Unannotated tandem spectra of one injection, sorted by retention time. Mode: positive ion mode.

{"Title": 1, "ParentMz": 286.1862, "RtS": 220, "mz": [128.051,130.064,133.055,145.063,146.057,158.063,159.067,160.073,162.060,172.075,174.042,175.065,176.064,182.094,183.066,184.074,185.081,186.086,188.074,196.074,198.088,199.103,212.120,226.121,241.131,254.147,268.173,270.182], "abundance": [0.110,0.091,0.116,0.094,0.141,0.421,0.877,0.195,0.160,0.437,0.107,0.472,0.255,0.132,0.283,1.000,0.308,0.126,0.299,0.289,0.336,0.189,0.113,0.113,0.113,0.110,0.186,0.717]}

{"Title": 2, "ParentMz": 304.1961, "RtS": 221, "mz": [81.069,120.049,137.077,146.058,159.068,162.054,164.106,168.139,171.078,174.066,183.070,184.080,185.090,186.083,188.073,196.071,198.095,212.107,214.089,224.118,226.117,234.152,261.011,284.164,286.178,296.156,301.168,302.175], "abundance": [0.104,0.100,0.097,0.097,0.298,0.078,0.133,0.087,0.087,0.181,0.172,0.097,0.129,0.074,0.204,0.126,0.246,0.094,0.139,0.146,0.097,0.068,0.094,0.110,1.000,0.113,0.087,0.071]}

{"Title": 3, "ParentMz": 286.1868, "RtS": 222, "mz": [132.042,156.082,158.059,159.069,160.072,162.056,163.054,170.057,172.075,173.078,174.051,175.066,183.070,184.074,185.079,186.071,188.070,196.077,198.092,199.090,200.080,212.107,226.120,240.144,268.170,269.179,270.188,284.194], "abundance": [0.091,0.201,0.247,0.409,0.162,0.179,0.091,0.195,0.513,0.149,0.117,0.490,0.231,1.000,0.156,0.195,0.250,0.166,0.627,0.127,0.195,0.117,0.175,0.127,0.114,0.114,0.610,0.140]}

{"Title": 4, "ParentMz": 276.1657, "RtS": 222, "mz": [118.063,132.042,146.063,147.069,158.071,159.058,160.073,173.085,175.064,176.066,178.051,179.056,187.085,188.071,200.102,202.083,203.090,212.145,230.122,242.159,244.127,258.141,273.236,274.180], "abundance": [0.077,0.054,0.218,0.159,0.054,0.103,0.169,0.052,0.888,0.155,0.159,0.096,0.077,0.180,0.049,0.187,0.129,0.068,0.084,0.054,0.075,0.070,0.056,1.000]}

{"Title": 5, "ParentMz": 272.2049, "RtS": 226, "mz": [102.097,116.049,130.072,144.071,146.062,158.954,159.069,160.079,161.081,162.055,168.081,169.092,172.077,173.082,175.063,176.058,182.106,183.069,184.077,185.081,186.088,187.091,188.072,198.082,199.107,202.091,270.190,272.203], "abundance": [0.022,0.042,0.021,0.021,0.058,0.020,0.274,0.031,0.018,0.021,0.053,0.018,0.206,0.056,0.060,0.022,0.020,0.020,0.281,0.205,0.126,0.020,0.037,0.030,0.027,0.043,0.430,1.000]}

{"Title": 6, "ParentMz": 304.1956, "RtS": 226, "mz": [91.058,102.097,146.058,158.063,159.071,172.077,174.051,175.073,176.078,184.076,185.080,188.075,188.220,198.092,201.078,202.087,240.130,244.167,254.158,256.164,284.176,285.159,286.181,287.188,302.176], "abundance": [0.083,0.043,0.052,0.041,0.130,0.139,0.146,0.070,0.137,0.072,0.048,0.070,0.063,0.270,0.078,0.052,0.052,0.052,0.046,0.074,0.061,0.078,1.000,0.254,0.083]}

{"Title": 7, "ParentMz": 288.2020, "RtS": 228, "mz": [120.045,146.063,158.059,159.068,160.073,161.080,162.058,172.076,173.076,174.055,175.061,176.067,177.066,183.070,184.077,185.084,186.084,188.071,198.092,199.095,212.107,214.124,240.140,268.170,270.185,271.192,272.174,286.178], "abundance": [0.025,0.069,0.038,0.584,0.220,0.040,0.079,0.190,0.105,0.027,0.380,0.101,0.036,0.147,0.150,0.055,0.102,0.116,0.204,0.038,0.029,0.036,0.037,0.037,1.000,0.173,0.025,0.388]}

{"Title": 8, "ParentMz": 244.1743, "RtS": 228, "mz": [120.074,130.068,133.055,141.076,145.055,146.059,147.070,158.065,159.069,160.075,172.076,173.080,174.076,175.064,176.080,178.988,183.070,184.077,185.086,186.062,187.102,198.088,199.064,202.091,229.108,242.159], "abundance": [0.047,0.107,0.031,0.027,0.043,0.046,0.056,0.083,1.000,0.216,0.351,0.037,0.031,0.255,0.031,0.043,0.030,0.200,0.064,0.037,0.047,0.070,0.049,0.037,0.041,0.226]}

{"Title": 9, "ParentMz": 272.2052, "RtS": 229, "mz": [102.090,144.044,145.048,158.062,159.069,160.070,161.082,168.077,171.070,172.078,173.078,174.082,175.061,176.066,183.073,184.076,185.085,186.088,188.075,189.078,195.094,196.074,198.088,200.082,201.077,211.097,212.101,270.186], "abundance": [0.033,0.053,0.032,0.033,1.000,0.053,0.029,0.059,0.036,0.350,0.126,0.038,0.141,0.054,0.032,0.552,0.343,0.201,0.034,0.031,0.028,0.028,0.133,0.031,0.031,0.029,0.035,0.964]}

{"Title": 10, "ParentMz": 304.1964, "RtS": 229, "mz": [130.065,147.066,148.042,158.063,159.070,170.063,171.070,172.080,173.085,174.054,175.062,176.074,178.042,183.070,184.068,186.056,198.095,201.077,212.107,228.139,236.921,237.117,240.164,284.161,286.180,287.189,302.179,304.196], "abundance": [0.068,0.076,0.105,0.116,0.161,0.068,0.082,0.068,0.071,0.074,0.198,0.076,0.094,0.082,0.113,0.263,0.235,0.176,0.074,0.094,0.076,0.076,0.091,0.204,1.000,0.204,0.076,0.082]}

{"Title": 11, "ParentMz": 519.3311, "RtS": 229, "mz": [159.064,162.051,163.804,164.073,209.082,228.202,238.227,243.938,250.174,250.966,258.147,259.152,260.164,261.167,262.073,262.176,272.199,273.194,276.751,324.215,346.127], "abundance": [0.048,0.041,0.023,0.016,0.017,0.019,0.023,0.023,0.023,0.029,0.260,0.068,1.000,0.206,0.017,0.058,0.019,0.020,0.015,0.021,0.026]}

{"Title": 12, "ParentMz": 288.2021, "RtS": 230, "mz": [130.067,144.048,146.058,147.066,158.062,159.067,160.072,162.057,163.054,172.075,173.082,174.053,175.064,183.071,184.076,185.084,186.069,187.085,188.069,189.082,198.091,199.094,200.105,212.106,240.144,241.138,270.182,286.179], "abundance": [0.081,0.091,0.125,0.138,0.172,0.672,0.093,0.236,0.061,0.220,0.063,0.112,0.413,0.080,0.300,0.098,0.059,0.071,0.140,0.073,0.314,0.077,0.089,0.079,0.063,0.063,0.368,1.000]}

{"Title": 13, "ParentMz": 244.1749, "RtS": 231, "mz": [120.052,130.069,145.052,146.062,159.069,160.069,172.076,173.081,174.059,175.063,176.075,177.049,181.083,184.075,185.081,186.062,188.067,189.078,190.087,193.034,199.103,242.153], "abundance": [0.066,0.118,0.048,0.111,1.000,0.154,0.458,0.157,0.036,0.345,0.077,0.043,0.059,0.424,0.204,0.224,0.047,0.041,0.043,0.041,0.034,0.354]}

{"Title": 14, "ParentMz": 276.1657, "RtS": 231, "mz": [104.051,116.049,118.063,132.042,133.055,146.058,147.069,158.066,159.070,160.048,162.055,163.062,172.075,173.093,175.065,176.063,178.051,186.091,187.085,188.070,189.075,191.059,202.091,214.014,231.119,273.207,274.179,276.164], "abundance": [0.050,0.050,0.061,0.083,0.072,0.083,0.105,0.110,0.105,0.068,0.086,0.051,0.059,0.048,0.976,0.191,0.153,0.096,0.061,0.344,0.083,0.062,0.197,0.053,0.066,0.053,1.000,0.346]}

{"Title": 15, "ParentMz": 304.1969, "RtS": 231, "mz": [132.045,145.048,146.063,158.057,159.061,160.081,162.063,170.062,171.070,172.072,174.051,175.063,176.071,177.074,183.061,184.072,186.064,189.069,191.099,198.088,214.089,240.140,270.184,278.227,285.170,286.181,287.184,302.176], "abundance": [0.056,0.068,0.082,0.140,0.078,0.043,0.062,0.049,0.043,0.072,0.103,0.087,0.064,0.045,0.049,0.078,0.064,0.070,0.060,0.082,0.041,0.052,0.041,0.058,0.049,1.000,0.097,0.049]}

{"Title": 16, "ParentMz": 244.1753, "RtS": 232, "mz": [112.878,114.960,115.131,120.052,130.070,131.077,144.044,145.063,147.068,158.062,159.068,160.075,161.082,167.076,168.083,169.084,172.077,173.082,174.101,175.062,183.070,184.076,185.082,186.052,198.094,199.097,220.166,242.153], "abundance": [0.021,0.017,0.014,0.019,0.033,0.017,0.018,0.015,0.015,0.036,1.000,0.217,0.027,0.026,0.072,0.049,0.484,0.078,0.033,0.059,0.022,0.441,0.318,0.070,0.071,0.035,0.019,0.419]}

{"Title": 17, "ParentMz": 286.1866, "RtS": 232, "mz": [144.044,156.082,158.058,159.070,160.078,162.057,170.096,172.078,174.053,175.064,183.070,184.073,185.082,186.087,188.070,196.078,197.084,198.091,199.090,200.111,212.109,214.089,226.120,240.143,242.156,268.165,270.181,284.185], "abundance": [0.121,0.214,0.189,1.000,0.173,0.345,0.140,0.211,0.156,0.718,0.312,0.244,0.477,0.329,0.252,0.178,0.151,0.540,0.148,0.208,0.277,0.110,0.162,0.123,0.148,0.211,0.192,0.132]}

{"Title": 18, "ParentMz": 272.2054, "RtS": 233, "mz": [64.087,116.056,130.075,158.052,159.070,160.068,162.054,168.082,171.118,172.076,173.081,174.058,175.063,176.073,177.040,183.070,184.077,185.084,186.080,187.097,188.067,199.103,200.100,205.220,247.114,270.186,270.309,272.201], "abundance": [0.018,0.014,0.021,0.016,0.411,0.053,0.030,0.046,0.015,0.272,0.063,0.018,0.055,0.016,0.016,0.059,0.301,0.213,0.028,0.019,0.036,0.018,0.037,0.021,0.017,0.463,0.015,1.000]}

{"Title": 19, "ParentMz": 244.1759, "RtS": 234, "mz": [91.058,120.042,130.066,131.069,145.051,146.064,158.060,159.070,160.075,161.075,168.078,172.077,173.082,174.084,175.070,176.070,184.075,185.082,186.063,187.065,188.068,202.088,242.155], "abundance": [0.014,0.014,0.053,0.020,0.027,0.015,0.066,1.000,0.154,0.014,0.013,0.470,0.124,0.013,0.023,0.010,0.078,0.018,0.059,0.021,0.012,0.021,0.068]}

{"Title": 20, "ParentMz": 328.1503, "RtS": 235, "mz": [100.027,109.084,171.804,179.064,183.063,185.067,188.097,192.078,193.075,202.100,203.101,208.097,209.105,217.102,222.090,228.114,232.108,234.112,238.111,245.113,247.113,257.122,266.130,268.127,277.125,280.122,281.125,298.127], "abundance": [0.120,0.120,0.123,0.130,0.134,0.123,0.138,0.116,0.127,0.141,0.130,0.630,0.308,0.134,0.123,0.159,0.138,0.134,0.641,0.177,0.120,0.377,0.120,1.000,0.163,0.149,0.177,0.500]}

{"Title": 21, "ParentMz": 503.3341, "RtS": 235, "mz": [107.090,111.077,135.121,159.077,171.139,187.093,229.146,242.154,244.170,245.170,246.182,260.163,261.165,262.176,270.267,289.014,351.113,425.211,442.429,443.154,501.303], "abundance": [0.041,0.027,0.023,0.035,0.041,0.022,0.022,0.037,1.000,0.162,0.029,0.355,0.068,0.045,0.031,0.041,0.031,0.036,0.040,0.031,0.031]}

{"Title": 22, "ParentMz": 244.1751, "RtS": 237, "mz": [128.051,130.057,145.063,146.070,147.072,158.059,159.068,160.071,161.072,172.074,173.084,174.077,175.061,181.091,182.096,184.074,185.080,186.057,187.058,188.071,196.092,200.070,201.077,202.084,215.088,229.097,242.149], "abundance": [0.029,0.032,0.022,0.030,0.041,0.103,1.000,0.233,0.026,0.219,0.162,0.026,0.046,0.019,0.027,0.030,0.042,0.149,0.071,0.042,0.034,0.028,0.029,0.044,0.026,0.019,0.021]}

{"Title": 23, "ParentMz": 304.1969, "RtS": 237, "mz": [69.068,106.063,128.058,146.058,147.066,158.057,159.067,160.070,172.075,174.056,175.056,176.069,177.073,183.066,184.076,185.079,186.075,187.058,198.089,202.081,212.105,214.095,241.128,255.158,286.180,287.182,288.181,304.197], "abundance": [0.023,0.038,0.024,0.035,0.032,0.054,0.264,0.058,0.052,0.026,0.094,0.072,0.022,0.083,0.107,0.055,0.044,0.023,0.135,0.035,0.085,0.032,0.025,0.025,1.000,0.156,0.040,0.060]}

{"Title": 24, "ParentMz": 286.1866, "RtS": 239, "mz": [91.960,130.076,144.044,146.060,158.056,159.067,160.087,161.065,162.054,163.062,171.064,172.076,173.079,174.053,175.062,183.071,184.075,185.081,186.071,187.064,188.071,196.074,198.091,199.095,201.071,202.084,246.142,268.173], "abundance": [0.053,0.088,0.080,0.180,0.248,1.000,0.083,0.053,0.255,0.052,0.072,0.264,0.081,0.080,0.551,0.191,0.439,0.095,0.055,0.081,0.319,0.177,0.538,0.170,0.080,0.091,0.064,0.166]}

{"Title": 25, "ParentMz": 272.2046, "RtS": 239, "mz": [120.051,130.067,131.069,133.060,144.068,145.059,147.070,156.037,158.065,159.068,160.070,161.082,162.057,168.077,172.076,173.081,175.062,176.066,184.075,185.081,186.088,187.088,198.092,199.101,200.102,229.172,251.158,270.186], "abundance": [0.021,0.094,0.021,0.025,0.034,0.024,0.022,0.026,0.047,0.780,0.100,0.021,0.041,0.072,0.314,0.093,0.061,0.049,0.602,0.305,0.245,0.040,0.141,0.073,0.062,0.042,0.026,1.000]}

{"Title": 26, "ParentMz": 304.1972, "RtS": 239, "mz": [104.051,109.097,120.045,146.057,147.069,158.057,159.069,162.054,172.071,174.054,175.060,176.070,183.076,184.071,186.056,197.075,198.090,200.071,213.111,214.079,252.159,257.174,268.167,269.178,286.179,287.186,288.191,302.168], "abundance": [0.021,0.019,0.021,0.033,0.021,0.049,0.135,0.032,0.022,0.051,0.120,0.124,0.019,0.037,0.060,0.045,0.091,0.033,0.022,0.022,0.025,0.024,0.028,0.022,1.000,0.158,0.024,0.026]}

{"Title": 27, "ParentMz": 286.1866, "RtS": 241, "mz": [130.065,143.074,144.042,146.060,147.064,156.080,158.062,159.068,162.057,170.096,172.078,175.066,183.068,184.076,185.087,186.074,187.087,188.070,198.092,199.093,200.102,210.088,214.084,226.123,240.147,268.176,270.191,284.194], "abundance": [0.103,0.080,0.078,0.207,0.134,0.172,0.437,1.000,0.203,0.129,0.205,0.417,0.341,0.551,0.208,0.080,0.067,0.223,0.629,0.118,0.163,0.114,0.107,0.078,0.085,0.085,0.080,0.107]}

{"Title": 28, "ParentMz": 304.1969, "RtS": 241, "mz": [106.070,130.064,136.071,146.058,147.066,158.055,159.069,162.055,172.130,174.055,175.064,176.074,183.070,184.072,185.102,186.056,187.073,188.071,189.078,199.073,201.079,214.090,215.057,242.124,286.185,287.188,288.177,302.176], "abundance": [0.077,0.069,0.103,0.077,0.066,0.137,0.649,0.063,0.124,0.174,0.314,0.459,0.087,0.087,0.071,0.295,0.066,0.156,0.098,0.127,0.264,0.172,0.071,0.095,1.000,0.108,0.090,0.277]}

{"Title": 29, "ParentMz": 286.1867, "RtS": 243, "mz": [91.058,120.045,140.048,145.051,146.066,147.070,158.059,159.069,160.077,162.058,172.077,174.054,175.064,176.067,183.069,184.076,185.086,186.065,187.054,188.071,189.082,196.076,198.092,199.095,212.112,226.123,240.139,286.182], "abundance": [0.039,0.035,0.035,0.035,0.095,0.050,0.110,0.440,0.055,0.163,0.212,0.046,0.339,0.111,0.125,0.244,0.115,0.130,0.030,0.170,0.058,0.038,0.290,0.091,0.041,0.043,0.098,1.000]}

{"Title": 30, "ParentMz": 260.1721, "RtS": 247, "mz": [130.066,133.055,146.061,147.069,159.067,162.055,174.056,175.064,176.067,186.056,188.071,189.078,202.086,258.162], "abundance": [0.023,0.016,0.123,0.161,0.037,0.014,0.025,1.000,0.188,0.032,0.223,0.057,0.018,0.020]}

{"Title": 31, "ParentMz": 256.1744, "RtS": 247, "mz": [119.076,130.064,132.086,133.050,144.036,145.048,146.063,147.069,159.070,172.075,173.081,174.053,175.063,176.058,182.096,184.072,185.073,186.057,187.058,188.073,189.078,199.094,200.075,202.087,216.094,244.166], "abundance": [0.054,0.044,0.037,0.056,0.035,0.054,0.250,0.270,0.187,0.152,0.034,0.108,0.865,0.040,0.044,0.106,0.101,1.000,0.039,0.255,0.120,0.086,0.059,0.067,0.047,0.037]}

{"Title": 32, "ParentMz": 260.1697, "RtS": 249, "mz": [130.066,133.053,146.061,147.069,148.071,162.057,174.056,175.064,176.068,186.058,188.071,189.076,202.086,260.167], "abundance": [0.011,0.007,0.075,0.098,0.012,0.006,0.008,0.471,0.064,0.005,0.126,0.027,0.007,1.000]}

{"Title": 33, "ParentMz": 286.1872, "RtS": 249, "mz": [116.051,130.067,145.048,146.061,147.067,154.066,158.061,159.067,160.072,162.057,172.076,174.055,175.064,176.069,183.067,184.076,185.086,186.064,188.072,196.078,197.084,198.093,199.098,202.079,226.129,227.132,240.141,268.169], "abundance": [0.097,0.142,0.087,0.242,0.086,0.096,0.357,1.000,0.282,0.378,0.249,0.227,0.376,0.122,0.287,0.741,0.179,0.482,0.191,0.102,0.105,0.645,0.168,0.081,0.094,0.082,0.207,0.087]}

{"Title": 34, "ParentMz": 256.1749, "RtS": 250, "mz": [119.076,130.065,144.080,146.063,147.057,148.119,159.069,160.067,170.090,172.075,173.079,174.055,175.064,177.040,183.061,184.078,185.085,185.825,186.057,188.071,189.075,199.067,201.082,202.089,202.155,212.066,214.089,219.174], "abundance": [0.039,0.076,0.105,0.217,0.055,0.071,0.337,0.081,0.066,0.313,0.079,0.110,1.000,0.060,0.052,0.141,0.138,0.044,0.530,0.334,0.084,0.050,0.075,0.144,0.045,0.057,0.081,0.041]}

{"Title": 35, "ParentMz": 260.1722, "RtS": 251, "mz": [130.067,133.054,146.061,147.069,148.073,162.056,175.065,176.068,186.056,188.072,189.076,190.085,202.086,258.165], "abundance": [0.022,0.015,0.136,0.192,0.025,0.027,1.000,0.144,0.045,0.281,0.053,0.019,0.015,0.024]}

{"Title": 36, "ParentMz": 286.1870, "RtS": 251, "mz": [130.066,146.060,147.071,156.082,158.061,159.069,160.072,162.057,171.065,172.077,174.058,175.064,176.069,183.069,184.076,185.083,186.065,187.062,188.072,196.076,198.092,199.095,202.088,212.108,224.112,226.126,240.134,284.195], "abundance": [0.129,0.111,0.129,0.087,0.348,0.782,0.145,0.328,0.139,0.343,0.115,0.582,0.179,0.184,1.000,0.206,0.383,0.090,0.273,0.154,0.905,0.181,0.086,0.306,0.078,0.154,0.107,0.098]}

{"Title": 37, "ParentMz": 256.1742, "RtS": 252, "mz": [118.061,130.061,144.057,146.056,159.069,160.070,168.078,172.078,173.083,174.054,175.065,176.067,183.076,184.076,185.085,186.057,187.050,188.074,199.094,200.068,200.126,201.075,202.082,212.117,214.083,217.846,224.118,256.175], "abundance": [0.133,0.079,0.079,0.211,0.766,0.106,0.112,0.339,0.144,0.103,0.991,0.058,0.065,1.000,0.303,0.861,0.146,0.326,0.130,0.094,0.085,0.128,0.058,0.072,0.058,0.083,0.061,0.742]}

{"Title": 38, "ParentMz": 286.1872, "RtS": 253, "mz": [144.045,145.053,146.061,156.083,158.062,159.069,160.072,162.055,170.065,172.078,174.056,175.064,176.070,183.068,184.076,185.082,188.071,196.076,198.092,199.098,200.072,202.088,212.109,226.123,240.140,254.154,268.173,284.197], "abundance": [0.068,0.073,0.164,0.098,0.348,0.915,0.181,0.348,0.068,0.444,0.087,0.468,0.130,0.298,0.769,0.429,0.201,0.103,1.000,0.207,0.093,0.089,0.276,0.100,0.180,0.070,0.069,0.068]}

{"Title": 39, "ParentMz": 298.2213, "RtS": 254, "mz": [83.050,102.097,132.042,145.052,158.063,159.070,160.077,168.073,172.077,173.086,183.061,184.075,186.128,188.071,192.070,196.079,200.111,213.083,214.117,216.108,226.117,227.105,238.148,255.144,282.217,296.203], "abundance": [0.120,0.130,0.115,0.135,0.293,1.000,0.173,0.139,0.822,0.274,0.159,0.332,0.168,0.192,0.115,0.115,0.283,0.125,0.115,0.091,0.163,0.101,0.091,0.111,0.115,0.351]}

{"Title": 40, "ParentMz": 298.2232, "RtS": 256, "mz": [100.033,120.059,145.048,159.066,160.075,162.046,165.062,172.075,173.086,176.066,178.042,184.081,185.089,186.091,198.093,199.103,200.098,210.091,211.078,212.107,226.117,231.128,242.109,256.204,295.816,296.200], "abundance": [0.075,0.089,0.083,1.000,0.158,0.081,0.072,0.342,0.295,0.075,0.086,0.136,0.056,0.200,0.106,0.089,0.170,0.147,0.067,0.072,0.106,0.067,0.083,0.069,0.089,0.411]}

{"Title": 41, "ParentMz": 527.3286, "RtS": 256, "mz": [85.031,169.042,173.085,186.049,244.137,249.112,258.168,268.165,270.183,271.015,271.184,272.199,273.199,286.182,306.155,342.260,357.186,358.196,381.264,382.256,383.266,527.321], "abundance": [0.099,0.091,0.069,0.059,0.062,0.062,0.067,0.052,1.000,0.054,0.101,0.579,0.052,0.158,0.059,0.069,0.150,0.059,0.111,0.054,0.059,0.261]}

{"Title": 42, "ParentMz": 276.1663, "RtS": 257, "mz": [105.061,130.069,132.049,144.047,146.064,147.069,158.065,159.069,160.073,162.052,172.077,173.080,174.058,175.064,176.070,177.072,178.049,186.091,187.095,188.072,189.075,202.087,203.090,214.119,216.107,256.171,273.206,274.182], "abundance": [0.012,0.020,0.012,0.027,0.088,0.099,0.030,0.242,0.116,0.051,0.081,0.033,0.027,0.794,0.118,0.017,0.023,0.123,0.015,0.150,0.046,0.093,0.030,0.014,0.021,0.018,0.091,1.000]}

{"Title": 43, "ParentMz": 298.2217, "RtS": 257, "mz": [118.077,132.086,144.044,146.060,147.074,158.066,159.070,160.074,161.083,168.082,172.077,173.085,174.055,185.085,186.092,188.072,189.069,198.094,200.112,210.089,211.097,212.098,213.112,214.117,225.121,256.184,284.138,296.198], "abundance": [0.121,0.140,0.126,0.154,0.116,0.163,0.954,0.321,0.088,0.126,1.000,0.531,0.116,0.242,0.107,0.107,0.116,0.479,0.112,0.200,0.195,0.140,0.130,0.107,0.126,0.088,0.144,0.521]}

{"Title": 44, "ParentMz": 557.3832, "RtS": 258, "mz": [157.199,159.074,170.903,172.072,188.063,198.097,226.117,268.176,269.786,270.187,271.187,271.737,272.202,273.210,274.180,280.988,282.201,284.148,285.202,286.185,287.184,288.201,289.203,292.177,296.167,298.195,327.010,481.495], "abundance": [0.046,0.049,0.042,0.064,0.047,0.039,0.057,0.042,0.033,1.000,0.186,0.039,0.664,0.160,0.031,0.034,0.039,0.041,0.057,0.956,0.190,0.268,0.042,0.041,0.038,0.072,0.047,0.051]}

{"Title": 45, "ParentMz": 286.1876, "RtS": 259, "mz": [130.068,144.045,145.054,146.060,156.081,158.060,159.069,160.074,162.054,171.072,172.076,173.081,174.055,175.064,176.070,183.067,184.075,185.082,186.084,188.071,198.093,199.097,202.089,212.110,214.119,226.125,240.140,284.203], "abundance": [0.066,0.064,0.053,0.129,0.108,0.315,1.000,0.105,0.374,0.049,0.252,0.065,0.099,0.371,0.118,0.246,0.530,0.162,0.224,0.171,0.467,0.109,0.066,0.093,0.071,0.084,0.071,0.093]}

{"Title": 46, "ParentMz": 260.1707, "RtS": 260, "mz": [118.069,130.066,132.086,133.054,142.122,146.062,147.067,149.075,159.073,161.050,171.111,174.051,175.063,176.066,177.072,184.080,186.056,187.057,188.069,189.074,190.086,195.845,198.088,200.070,201.076,202.086,228.105,258.152], "abundance": [0.033,0.043,0.016,0.023,0.022,0.186,0.199,0.018,0.020,0.028,0.013,0.094,1.000,0.117,0.028,0.019,0.475,0.134,0.192,0.090,0.033,0.014,0.016,0.083,0.013,0.045,0.016,0.311]}

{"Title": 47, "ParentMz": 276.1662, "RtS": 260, "mz": [104.051,143.074,146.059,147.068,148.073,158.065,159.067,160.072,162.055,163.059,172.077,173.080,174.067,175.063,176.068,178.053,186.089,187.094,188.071,189.076,190.086,196.146,202.086,256.163,272.200,273.205,274.183,276.164], "abundance": [0.017,0.021,0.054,0.100,0.048,0.013,0.285,0.087,0.061,0.016,0.045,0.022,0.020,0.867,0.124,0.021,0.061,0.031,0.186,0.051,0.014,0.013,0.095,0.019,0.015,0.221,1.000,0.132]}

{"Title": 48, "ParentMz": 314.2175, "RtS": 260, "mz": [146.067,158.060,159.070,160.074,172.075,173.076,175.060,176.066,177.049,182.105,183.061,184.075,186.096,188.073,189.069,196.074,197.085,202.080,212.104,215.097,216.099,222.090,224.108,225.111,226.040,240.100,263.119,298.223], "abundance": [0.187,0.598,0.384,0.509,0.919,0.330,0.732,0.357,0.241,0.196,0.286,1.000,0.286,0.241,0.286,0.500,0.393,0.330,0.491,0.241,0.286,0.277,0.214,0.384,0.527,0.196,0.214,0.571]}

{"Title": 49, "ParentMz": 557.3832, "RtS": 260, "mz": [145.048,149.083,183.061,185.079,188.071,198.093,211.096,212.107,227.086,270.185,270.314,271.186,272.202,272.740,273.206,277.929,284.198,286.180,287.185,288.193,289.201,290.208,298.215,300.748,345.771,436.764,466.906,554.734], "abundance": [0.056,0.033,0.039,0.043,0.029,0.043,0.039,0.033,0.029,0.944,0.045,0.194,1.000,0.030,0.121,0.030,0.126,0.609,0.179,0.647,0.110,0.031,0.039,0.050,0.031,0.050,0.052,0.045]}

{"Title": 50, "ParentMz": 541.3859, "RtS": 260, "mz": [160.073,181.152,185.085,186.092,218.137,259.038,267.957,269.171,270.186,271.193,271.964,272.202,273.204,274.199,286.182,288.201,289.182,296.913,337.958,396.735], "abundance": [0.021,0.014,0.015,0.029,0.012,0.012,0.015,0.034,1.000,0.148,0.012,0.951,0.054,0.021,0.026,0.042,0.020,0.030,0.027,0.021]}

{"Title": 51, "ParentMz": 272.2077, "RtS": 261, "mz": [130.067,145.053,158.061,159.070,160.073,168.083,169.086,170.060,172.077,173.082,174.087,175.064,183.073,184.077,185.083,186.091,187.095,188.075,198.091,199.098,200.105,214.123,270.187], "abundance": [0.034,0.018,0.049,0.851,0.142,0.112,0.016,0.019,0.537,0.103,0.020,0.049,0.013,0.836,0.361,0.179,0.022,0.024,0.044,0.022,0.016,0.018,1.000]}

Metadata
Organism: Pseudomonas aeruginosa
Mass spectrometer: microTOF LC
Study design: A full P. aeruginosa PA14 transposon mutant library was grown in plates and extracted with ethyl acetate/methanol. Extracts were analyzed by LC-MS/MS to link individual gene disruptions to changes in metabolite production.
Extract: ethyl acetate/methanol
Genotype: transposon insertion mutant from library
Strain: PA14
Data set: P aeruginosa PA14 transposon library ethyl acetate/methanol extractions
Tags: proteomics
